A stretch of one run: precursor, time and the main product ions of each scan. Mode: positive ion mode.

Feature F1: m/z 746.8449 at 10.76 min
MZ | I
106.963 | 5
134.999 | 5
158.964 | 11
226.954 | 11
227.956 | 5
239.161 | 5
444.821 | 5
444.867 | 6
654.909 | 6
679.119 | 6
680.339 | 5
693.340 | 8
708.439 | 5
709.382 | 100
709.514 | 6
710.390 | 16
711.387 | 21
719.869 | 6
742.825 | 6
744.450 | 5
744.822 | 7
746.844 | 15

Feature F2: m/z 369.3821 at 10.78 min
MZ | I
123.118 | 7
125.071 | 5
184.883 | 5
185.786 | 6
225.074 | 5
249.121 | 6
252.878 | 4
256.893 | 5
257.976 | 5
268.261 | 4
271.197 | 5
301.218 | 7
324.325 | 49
324.376 | 5
325.333 | 17
326.332 | 4
340.175 | 5
352.719 | 5
367.281 | 4
367.364 | 7
369.385 | 100

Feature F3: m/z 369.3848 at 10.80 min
MZ | I
155.138 | 7
184.885 | 35
186.897 | 8
209.181 | 9
234.069 | 7
243.005 | 8
252.878 | 12
282.984 | 8
285.104 | 9
300.196 | 9
301.146 | 9
301.202 | 16
324.327 | 33
325.328 | 13
326.329 | 8
331.234 | 10
353.018 | 8
355.077 | 9
365.131 | 8
367.198 | 10
367.371 | 10
369.384 | 100

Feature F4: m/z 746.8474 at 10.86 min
MZ | I
159.965 | 5
174.935 | 6
200.860 | 6
226.954 | 27
227.954 | 9
263.135 | 6
337.273 | 6
430.922 | 6
442.908 | 6
447.882 | 7
473.845 | 6
473.905 | 5
501.800 | 6
524.825 | 6
568.393 | 6
605.807 | 6
630.763 | 7
709.377 | 100
710.384 | 53
711.374 | 31
744.828 | 14
746.842 | 21

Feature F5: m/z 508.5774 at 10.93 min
MZ | I
158.152 | 5
170.089 | 6
242.850 | 5
254.738 | 7
256.257 | 14
256.302 | 5
257.298 | 5
270.309 | 5
273.805 | 5
284.294 | 5
284.328 | 5
288.928 | 10
298.334 | 5
304.908 | 5
306.899 | 12
361.433 | 6
371.164 | 5
427.019 | 5
440.140 | 5
471.804 | 5
482.454 | 5
508.578 | 100

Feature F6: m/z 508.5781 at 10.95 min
MZ | I
139.862 | 6
158.959 | 5
170.866 | 5
191.070 | 5
226.971 | 6
234.899 | 5
235.121 | 6
256.267 | 8
288.059 | 6
298.320 | 5
312.335 | 7
312.736 | 5
320.848 | 5
346.800 | 7
376.800 | 6
454.528 | 5
467.838 | 5
468.118 | 6
473.798 | 5
484.270 | 5
506.357 | 5
508.578 | 100

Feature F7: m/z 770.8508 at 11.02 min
MZ | I
90.974 | 9
91.981 | 10
158.966 | 32
208.115 | 10
216.252 | 9
226.951 | 100
227.962 | 9
293.991 | 9
294.944 | 9
362.934 | 22
363.932 | 10
430.919 | 32
430.961 | 9
431.913 | 10
490.302 | 9
498.897 | 27
499.912 | 9
566.888 | 22
567.894 | 17
634.885 | 13
705.475 | 12
767.579 | 9

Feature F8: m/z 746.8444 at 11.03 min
MZ | I
149.097 | 10
151.112 | 9
185.049 | 9
187.162 | 10
200.959 | 10
204.069 | 11
226.952 | 22
242.931 | 9
252.909 | 9
362.920 | 11
388.837 | 9
469.275 | 15
470.284 | 14
471.275 | 9
519.290 | 22
520.311 | 11
522.228 | 11
709.380 | 100
710.389 | 42
711.375 | 32
744.815 | 13
746.840 | 19

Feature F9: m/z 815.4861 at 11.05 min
MZ | I
78.028 | 5
109.107 | 4
200.953 | 6
226.951 | 10
242.935 | 5
299.070 | 7
362.927 | 7
469.275 | 20
470.272 | 10
471.284 | 6
519.285 | 5
520.286 | 5
521.114 | 5
637.822 | 4
692.248 | 5
702.228 | 4
747.499 | 100
748.504 | 18
749.023 | 5
749.518 | 11
769.479 | 12
770.491 | 6

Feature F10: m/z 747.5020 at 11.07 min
MZ | I
200.945 | 2
226.953 | 3
229.219 | 1
285.240 | 3
335.251 | 2
362.924 | 1
447.302 | 2
469.275 | 11
470.278 | 2
494.566 | 1
519.292 | 4
520.293 | 2
676.873 | 1
709.380 | 26
710.382 | 12
711.378 | 7
712.382 | 2
744.832 | 2
745.567 | 1
745.846 | 2
747.503 | 100

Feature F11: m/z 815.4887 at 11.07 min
MZ | I
156.946 | 10
158.966 | 8
160.075 | 13
226.954 | 18
285.265 | 9
447.284 | 14
469.274 | 10
476.248 | 8
518.310 | 8
519.301 | 17
520.299 | 13
560.761 | 9
616.450 | 9
726.640 | 9
747.496 | 100
748.505 | 47
749.508 | 23
750.515 | 12
750.973 | 9
769.483 | 17
770.474 | 12
812.605 | 9

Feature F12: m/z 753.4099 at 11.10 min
MZ | I
158.963 | 17
226.950 | 30
275.052 | 10
276.089 | 10
301.218 | 11
362.937 | 16
413.393 | 10
454.235 | 10
487.173 | 11
616.736 | 10
653.329 | 11
655.342 | 10
693.344 | 13
695.358 | 13
709.377 | 100
710.386 | 67
711.378 | 78
712.382 | 45
713.383 | 22
714.393 | 13
750.487 | 12
751.519 | 17

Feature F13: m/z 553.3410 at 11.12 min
MZ | I
441.210 | 5
497.277 | 100
498.283 | 55
499.279 | 11
550.621 | 5

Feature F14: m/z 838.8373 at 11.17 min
MZ | I
138.912 | 10
158.965 | 20
226.952 | 100
294.937 | 7
326.865 | 8
362.928 | 14
427.028 | 8
430.910 | 20
430.965 | 10
438.492 | 8
444.309 | 7
502.894 | 10
533.813 | 8
566.886 | 25
567.898 | 9
634.875 | 17
635.880 | 7
702.860 | 15
703.003 | 10
768.914 | 9
770.857 | 11
782.713 | 8

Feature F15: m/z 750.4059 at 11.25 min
MZ | I
97.103 | 6
217.137 | 8
226.949 | 26
305.047 | 11
317.058 | 9
388.845 | 6
519.294 | 6
649.349 | 6
650.618 | 7
669.177 | 7
693.350 | 12
695.334 | 9
709.380 | 100
710.382 | 71
711.378 | 52
712.380 | 18
746.844 | 11
747.498 | 14
747.570 | 7
747.848 | 15
748.519 | 9
748.861 | 13

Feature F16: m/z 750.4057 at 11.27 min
MZ | I
158.965 | 8
226.951 | 8
362.921 | 6
377.334 | 5
474.964 | 5
507.233 | 5
572.925 | 5
612.552 | 4
693.343 | 7
694.354 | 6
709.382 | 100
710.385 | 40
711.376 | 41
712.390 | 8
713.376 | 7
731.741 | 4
746.847 | 11
747.502 | 8
747.562 | 7
747.843 | 12
748.482 | 5
748.522 | 6

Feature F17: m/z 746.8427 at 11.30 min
MZ | I
158.965 | 8
176.973 | 6
226.952 | 20
242.937 | 5
277.161 | 6
308.901 | 6
378.820 | 6
430.906 | 9
438.255 | 6
443.261 | 5
469.277 | 6
495.574 | 5
645.228 | 6
693.350 | 6
702.867 | 6
709.382 | 100
710.380 | 30
711.367 | 7
742.813 | 8
743.688 | 6
744.832 | 10
746.838 | 16

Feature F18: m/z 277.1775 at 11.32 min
MZ | I
140.975 | 6
153.063 | 7
181.959 | 7
209.115 | 5
217.163 | 6
219.124 | 6
243.881 | 8
254.061 | 4
255.065 | 7
256.068 | 7
261.144 | 7
264.115 | 8
275.015 | 6
275.130 | 12
275.157 | 6
277.178 | 100

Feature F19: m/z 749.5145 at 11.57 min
MZ | I
158.968 | 22
205.034 | 13
210.938 | 12
226.949 | 51
237.220 | 12
238.226 | 11
362.928 | 19
430.770 | 14
466.508 | 9
494.591 | 9
495.292 | 26
496.304 | 23
687.397 | 10
709.376 | 100
710.393 | 38
711.381 | 34
712.380 | 13
745.518 | 9
745.869 | 15
746.844 | 42
747.845 | 29
749.514 | 86

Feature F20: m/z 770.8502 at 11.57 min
MZ | I
158.967 | 18
159.970 | 9
226.952 | 100
286.868 | 11
294.944 | 16
301.215 | 11
362.927 | 38
366.075 | 10
379.917 | 9
430.912 | 17
432.346 | 10
474.075 | 9
496.895 | 10
498.898 | 32
499.909 | 12
566.888 | 40
634.877 | 14
635.889 | 15
702.854 | 22
767.577 | 11
767.728 | 11
770.849 | 14

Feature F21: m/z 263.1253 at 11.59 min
MZ | I
65.023 | 5
87.930 | 5
129.987 | 5
133.004 | 5
134.096 | 4
141.960 | 6
151.856 | 8
183.834 | 5
190.930 | 5
190.982 | 5
201.792 | 5
203.106 | 5
207.134 | 5
211.939 | 6
219.107 | 5
223.117 | 5
242.864 | 9
243.167 | 5
252.869 | 5
261.042 | 7
261.130 | 55
263.125 | 100

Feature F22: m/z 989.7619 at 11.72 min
MZ | I
158.961 | 12
226.951 | 24
228.945 | 9
269.975 | 8
294.934 | 15
301.173 | 7
325.167 | 9
325.277 | 9
336.967 | 8
339.291 | 7
362.919 | 11
430.907 | 16
453.429 | 8
494.556 | 7
510.905 | 9
634.882 | 8
733.518 | 9
761.646 | 7
862.288 | 8
961.827 | 8
985.651 | 11
989.764 | 100

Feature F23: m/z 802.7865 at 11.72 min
MZ | I
123.983 | 10
137.108 | 14
139.130 | 11
146.117 | 42
158.965 | 27
226.951 | 100
227.956 | 12
294.936 | 10
324.315 | 12
327.229 | 11
362.932 | 26
363.932 | 12
430.916 | 21
498.903 | 17
515.125 | 11
542.483 | 10
558.011 | 10
566.886 | 11
603.345 | 14
752.714 | 10
799.509 | 12
800.503 | 10

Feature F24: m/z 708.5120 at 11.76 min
MZ | I
147.121 | 4
383.141 | 9
439.201 | 23
440.204 | 5
495.262 | 100
496.271 | 27
498.282 | 6
551.328 | 53
552.329 | 12
553.333 | 7
607.387 | 14
608.398 | 10
663.450 | 73
664.454 | 28
665.458 | 8
704.788 | 5
708.511 | 68

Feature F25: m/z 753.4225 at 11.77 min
MZ | I
100.871 | 8
158.964 | 9
226.950 | 13
355.306 | 7
403.358 | 7
498.889 | 7
546.501 | 7
584.911 | 7
685.433 | 100
686.435 | 45
687.438 | 10
693.343 | 7
695.354 | 7
709.381 | 44
710.378 | 17
711.381 | 30
712.386 | 13
713.371 | 9
751.422 | 7
751.457 | 10
751.529 | 7
753.412 | 10

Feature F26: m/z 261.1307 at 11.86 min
MZ | I
112.087 | 6
131.096 | 6
131.964 | 7
135.048 | 10
156.069 | 7
171.201 | 8
178.981 | 7
180.983 | 13
188.986 | 7
190.982 | 13
212.072 | 7
259.027 | 10
259.110 | 12
259.144 | 8
259.285 | 7
261.129 | 100

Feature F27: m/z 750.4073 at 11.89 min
MZ | I
158.960 | 10
226.948 | 17
246.965 | 10
321.879 | 11
330.890 | 9
362.924 | 10
400.178 | 10
430.923 | 15
474.898 | 9
516.866 | 10
566.887 | 12
620.478 | 10
655.714 | 10
685.440 | 28
686.445 | 21
705.507 | 10
709.375 | 100
710.384 | 48
711.386 | 35
712.375 | 32
746.844 | 29
747.853 | 12

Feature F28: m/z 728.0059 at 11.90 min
MZ | I
685.434 | 100
686.439 | 51
687.441 | 10

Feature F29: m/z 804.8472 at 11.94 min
MZ | I
146.118 | 100
147.120 | 11
158.967 | 8
183.005 | 9
188.072 | 8
205.159 | 9
210.903 | 7
226.953 | 44
243.943 | 8
268.969 | 7
298.967 | 6
350.834 | 6
362.926 | 21
430.909 | 21
431.923 | 7
432.908 | 6
502.251 | 8
530.965 | 6
544.544 | 8
600.738 | 6
634.879 | 12
776.183 | 7

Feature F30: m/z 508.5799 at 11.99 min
MZ | I
173.076 | 8
184.880 | 8
192.103 | 7
216.929 | 7
226.944 | 7
235.051 | 9
254.290 | 9
256.269 | 8
256.294 | 7
284.310 | 7
312.320 | 7
322.215 | 7
369.178 | 7
371.159 | 8
371.886 | 7
395.213 | 7
396.817 | 7
440.147 | 10
466.491 | 8
492.558 | 8
506.532 | 22
508.576 | 100

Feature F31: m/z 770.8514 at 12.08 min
MZ | I
158.964 | 24
226.952 | 100
227.950 | 7
242.128 | 8
294.945 | 8
362.926 | 35
363.024 | 9
392.728 | 10
430.916 | 40
431.850 | 7
472.897 | 7
488.211 | 8
498.902 | 43
499.895 | 9
506.278 | 8
566.880 | 43
568.896 | 7
606.401 | 7
634.877 | 9
636.883 | 7
705.481 | 8
768.727 | 7

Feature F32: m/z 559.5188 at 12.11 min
MZ | I
125.096 | 4
158.969 | 8
199.090 | 4
216.922 | 9
217.921 | 5
218.080 | 4
226.959 | 12
285.034 | 4
294.938 | 4
330.843 | 4
344.351 | 4
352.898 | 6
354.890 | 8
362.924 | 5
420.883 | 7
430.914 | 23
468.505 | 4
539.817 | 4
556.343 | 13
557.001 | 4
557.085 | 5
559.516 | 100

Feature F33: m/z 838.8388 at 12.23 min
MZ | I
107.972 | 7
158.965 | 21
226.951 | 100
227.952 | 7
294.934 | 17
339.225 | 7
362.928 | 21
367.222 | 7
430.916 | 35
432.921 | 7
498.910 | 23
566.884 | 54
567.894 | 12
607.282 | 7
634.873 | 30
702.864 | 45
703.850 | 13
704.868 | 12
770.852 | 21
771.875 | 8
835.573 | 7
838.840 | 9

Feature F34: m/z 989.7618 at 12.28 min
MZ | I
158.964 | 19
195.099 | 10
226.953 | 30
243.942 | 13
339.302 | 11
354.886 | 10
362.930 | 20
430.910 | 18
472.888 | 10
472.931 | 12
499.885 | 12
566.975 | 11
583.891 | 12
707.517 | 13
708.513 | 11
733.537 | 22
734.514 | 16
761.535 | 19
838.856 | 21
933.807 | 12
982.904 | 12
989.757 | 100

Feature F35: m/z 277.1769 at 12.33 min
MZ | I
142.118 | 9
144.109 | 8
153.048 | 7
181.978 | 10
188.911 | 7
193.853 | 11
207.134 | 7
208.135 | 7
209.080 | 8
233.117 | 8
245.241 | 8
249.046 | 7
251.865 | 9
254.067 | 6
275.107 | 7
275.159 | 13
277.177 | 100

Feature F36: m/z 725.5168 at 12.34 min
MZ | I
214.153 | 7
226.948 | 13
228.959 | 8
250.909 | 6
366.914 | 6
423.895 | 6
469.281 | 9
469.329 | 7
470.280 | 9
476.783 | 6
524.826 | 8
551.304 | 6
587.465 | 6
685.087 | 6
685.434 | 100
686.436 | 28
686.786 | 6
687.431 | 13
721.463 | 8
722.475 | 7
723.498 | 10
725.512 | 51

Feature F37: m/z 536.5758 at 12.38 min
MZ | I
132.988 | 4
133.121 | 3
158.965 | 4
226.951 | 7
256.262 | 4
268.953 | 4
282.286 | 4
284.295 | 8
285.286 | 4
299.304 | 4
307.147 | 4
327.207 | 3
415.062 | 4
472.966 | 4
479.835 | 4
495.280 | 4
533.336 | 7
533.575 | 6
533.615 | 4
533.838 | 4
534.561 | 9
536.575 | 100

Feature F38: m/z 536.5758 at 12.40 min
MZ | I
162.941 | 3
214.217 | 4
226.948 | 5
250.250 | 3
265.965 | 3
270.319 | 4
284.291 | 10
285.307 | 5
350.811 | 3
359.883 | 4
371.146 | 4
447.684 | 4
453.773 | 3
503.823 | 3
515.347 | 4
520.547 | 4
533.829 | 4
534.333 | 3
534.558 | 7
534.669 | 4
534.857 | 4
536.578 | 100

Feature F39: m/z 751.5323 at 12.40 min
MZ | I
95.087 | 6
212.203 | 7
223.248 | 6
226.957 | 14
320.884 | 6
362.923 | 11
430.919 | 6
431.949 | 7
433.025 | 6
470.284 | 9
495.285 | 9
524.328 | 9
524.829 | 6
559.522 | 6
566.908 | 6
709.385 | 34
710.381 | 13
711.374 | 13
712.379 | 12
747.861 | 9
748.868 | 10
751.533 | 100

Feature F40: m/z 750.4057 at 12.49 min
MZ | I
226.949 | 8
330.195 | 4
362.924 | 5
430.911 | 7
684.233 | 4
693.352 | 7
695.358 | 5
709.377 | 100
710.382 | 50
711.378 | 55
712.383 | 20
713.378 | 5
747.477 | 4
747.856 | 10

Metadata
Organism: Cyanobacteria
Mass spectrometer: maXis
Preparation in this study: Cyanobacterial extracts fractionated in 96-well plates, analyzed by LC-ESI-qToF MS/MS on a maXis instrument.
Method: LC-ESI-qToF MS/MS, maXis
Study: Cyanobacteria
